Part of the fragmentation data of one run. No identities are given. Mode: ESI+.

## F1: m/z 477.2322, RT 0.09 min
ABUNDANT: 173.083 155.070. LESS ABUNDANT: 217.110 111.045. LOW ABUNDANCE: 433.213 389.188 383.938 261.137 156.076 129.056 99.045 83.050.

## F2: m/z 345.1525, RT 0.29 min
ABUNDANT: 345.152 96.922 90.977 82.945 80.948. LESS ABUNDANT: 220.067 218.920 177.061. LOW ABUNDANCE: 278.899 220.938 219.083 216.923 214.010 169.986 164.920 160.037 159.052 158.964 150.014 114.894 112.896 98.919.

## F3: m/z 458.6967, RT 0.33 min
ABUNDANT: 112.896 98.919 96.922. LESS ABUNDANT: 165.988 114.893 80.948. LOW ABUNDANCE: 274.792 272.794 224.864 214.836 169.985 150.014 100.917 82.945.

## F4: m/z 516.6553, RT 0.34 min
ABUNDANT: 112.896 98.919 96.922 80.948. LESS ABUNDANT: 272.794 165.988 114.893 82.945. LOW ABUNDANCE: 286.771 274.791 256.820 254.823 224.863 216.922 214.836 208.890 206.894 198.862 196.865 164.029 160.035 150.014.

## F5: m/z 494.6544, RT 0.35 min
ABUNDANT: 114.895 112.896 98.919 96.922 80.948. LESS ABUNDANT: 254.824 196.865 135.003 82.946. LOW ABUNDANCE: 260.832 258.822 256.825 206.894 200.862 200.044 198.862 148.962 138.906 135.977 134.020 132.989 116.891.

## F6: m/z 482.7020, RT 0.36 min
ABUNDANT: 114.893 112.896 96.922. LESS ABUNDANT: 135.003 98.919 82.946 80.948. LOW ABUNDANCE: 308.760 236.045 191.076 191.040 189.990 180.897 176.008 160.035 134.021 132.987 120.005 116.891.

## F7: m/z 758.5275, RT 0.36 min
ABUNDANT: 114.893 112.896 96.922. LESS ABUNDANT: 98.919 80.948. LOW ABUNDANCE: 288.773 274.797 272.795 270.802 256.824 236.045 220.066 216.018 198.865 196.868 116.891 82.946.

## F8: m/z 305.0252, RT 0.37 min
ABUNDANT: 263.003 220.985 132.987 114.893 112.896 96.922 82.945 80.948. LESS ABUNDANT: 262.006 235.008 219.984 191.076 191.041 189.987 180.894 98.919. LOW ABUNDANCE: 264.009 234.011 221.983 192.986 174.041 116.891.

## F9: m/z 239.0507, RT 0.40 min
ABUNDANT: 197.029 180.894 179.062 179.018 161.052 112.896. LESS ABUNDANT: 199.025 181.016 162.053 155.007 136.996 114.893 80.948. LOW ABUNDANCE: 198.029 182.891 180.063 180.019 170.030 163.049 143.041 118.046 82.945.

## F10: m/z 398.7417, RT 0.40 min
ABUNDANT: 226.045 164.920 112.896 98.919 96.922 80.948. LESS ABUNDANT: 222.881 165.987 164.029 150.014 114.893 82.946. LOW ABUNDANCE: 234.985 224.879 220.070 212.976 166.953 162.052 150.979 135.003 132.989 120.005.

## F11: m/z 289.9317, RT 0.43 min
ABUNDANT: 176.066 174.014 159.028 80.948. LESS ABUNDANT: 233.051 164.923 158.117 114.893 112.897 98.919 82.946. LOW ABUNDANCE: 231.976 186.917 184.982 175.020 173.993 116.893 114.093 100.917 96.922.

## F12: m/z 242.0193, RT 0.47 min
ABUNDANT: 184.980. LESS ABUNDANT: 114.092 80.948. LOW ABUNDANCE: 242.020 185.983.

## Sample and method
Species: Homo sapiens
Acquired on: Q Exactive
Study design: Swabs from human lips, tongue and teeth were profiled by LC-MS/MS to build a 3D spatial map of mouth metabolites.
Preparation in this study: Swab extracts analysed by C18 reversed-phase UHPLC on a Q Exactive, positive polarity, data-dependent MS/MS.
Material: mouth swab
Method: C18 RP-UHPLC, Q Exactive, positive mode
Study: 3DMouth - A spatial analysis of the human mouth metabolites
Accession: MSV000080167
